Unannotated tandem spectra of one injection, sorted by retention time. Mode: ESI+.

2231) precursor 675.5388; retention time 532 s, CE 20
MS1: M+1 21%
184.0733 999
675.5465 500

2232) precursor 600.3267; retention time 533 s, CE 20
120.0810 146
166.0861 999
167.0889 92
600.3337 61

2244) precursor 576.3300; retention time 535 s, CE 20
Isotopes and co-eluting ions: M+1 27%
120.0806 178
166.0860 999
167.0887 54

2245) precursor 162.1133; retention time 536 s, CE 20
79.0545 36
91.0554 28
93.0703 48
103.0548 293
107.0493 34
120.0812 999
162.1128 38

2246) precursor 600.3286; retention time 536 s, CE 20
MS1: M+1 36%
120.0814 199
166.0861 999
167.0898 125
600.3344 79

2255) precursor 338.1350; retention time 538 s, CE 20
116.0713 999
120.0820 422
166.0859 491

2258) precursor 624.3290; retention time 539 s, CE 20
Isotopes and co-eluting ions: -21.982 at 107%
116.0706 214
120.0804 182
166.0853 999

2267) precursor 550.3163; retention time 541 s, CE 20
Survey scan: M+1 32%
70.0656 29
116.0711 999
117.0736 57

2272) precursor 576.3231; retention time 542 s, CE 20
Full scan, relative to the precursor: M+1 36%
116.0711 999
166.0860 306

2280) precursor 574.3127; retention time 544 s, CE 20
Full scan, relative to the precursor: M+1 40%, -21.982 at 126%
116.0711 999
166.0863 212

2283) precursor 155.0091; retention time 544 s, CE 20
70.0653 999
116.0706 640

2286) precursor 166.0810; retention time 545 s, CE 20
79.0546 29
91.0546 24
93.0705 36
103.0547 243
104.0581 21
107.0498 28
120.0811 999
121.0843 78
131.0497 20

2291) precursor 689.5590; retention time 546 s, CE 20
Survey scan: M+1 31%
184.0729 999
689.5645 570

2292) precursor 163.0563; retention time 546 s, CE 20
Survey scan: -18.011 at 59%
79.0544 36
91.0546 23
93.0702 40
103.0546 275
107.0497 28
120.0812 999
131.0493 23

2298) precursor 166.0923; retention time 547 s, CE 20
79.0546 32
91.0545 27
93.0701 38
103.0547 261
104.0582 23
107.0498 29
120.0811 999
121.0846 84
131.0496 23

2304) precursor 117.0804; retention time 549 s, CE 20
70.0653 999
71.0689 41

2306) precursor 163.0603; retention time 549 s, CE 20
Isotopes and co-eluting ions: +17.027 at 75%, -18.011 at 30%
79.0546 31
91.0546 24
93.0702 42
103.0545 286
107.0492 30
120.0808 999

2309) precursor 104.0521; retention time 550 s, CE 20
103.0548 999

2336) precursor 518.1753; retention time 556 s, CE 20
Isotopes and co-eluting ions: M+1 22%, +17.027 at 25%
104.0536 65
104.1074 91
130.0857 30
133.0316 95
148.0974 175
150.0583 999
151.0617 65
152.0548 52
184.0728 76
518.1743 48

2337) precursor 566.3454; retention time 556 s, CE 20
86.0966 192
130.0874 58
132.1022 999
133.1052 50
566.3480 75

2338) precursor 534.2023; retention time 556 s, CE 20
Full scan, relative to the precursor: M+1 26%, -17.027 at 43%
120.0800 258
132.1040 86
166.0860 999
167.0893 131
534.2050 110

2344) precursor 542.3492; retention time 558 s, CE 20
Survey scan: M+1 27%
86.0970 107
130.0871 47
132.1017 999
133.1043 70
393.2411 43
542.3445 47

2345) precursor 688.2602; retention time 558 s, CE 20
130.0858 214
132.1020 407
184.0732 999
688.2607 226

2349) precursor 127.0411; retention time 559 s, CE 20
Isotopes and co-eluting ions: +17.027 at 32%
84.0810 999
86.0966 61

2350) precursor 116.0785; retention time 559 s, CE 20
70.0655 999
71.0688 55

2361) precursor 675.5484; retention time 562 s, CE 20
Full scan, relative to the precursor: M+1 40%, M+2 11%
184.0735 999
675.5458 447

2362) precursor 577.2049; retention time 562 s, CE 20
192.0657 279
209.0925 999
210.0934 110

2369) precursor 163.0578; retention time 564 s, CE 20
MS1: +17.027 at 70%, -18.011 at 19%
79.0539 64
91.0552 71
103.0547 299
107.0498 47
120.0812 999
124.0504 47
149.0464 48

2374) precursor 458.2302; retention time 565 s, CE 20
85.0292 80
86.0971 260
132.1018 999
456.3314 260

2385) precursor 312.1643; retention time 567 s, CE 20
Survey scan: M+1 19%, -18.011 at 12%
86.0964 586
87.1002 33
132.1018 999
133.1051 64

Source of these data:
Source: Homo sapiens
Acquired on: Bruker Impact II QqTOF
Sample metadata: material: serum; method: HILIC; SeQuant ZIC-pHILIC Column; Bruker Impact II QqTOF; clinical group: compensated NAFLD-related cirrhosis; chromatography: HILIC; SeQuant ZIC-pHILIC Column
Study: Cirrhosis-related metabolomics study
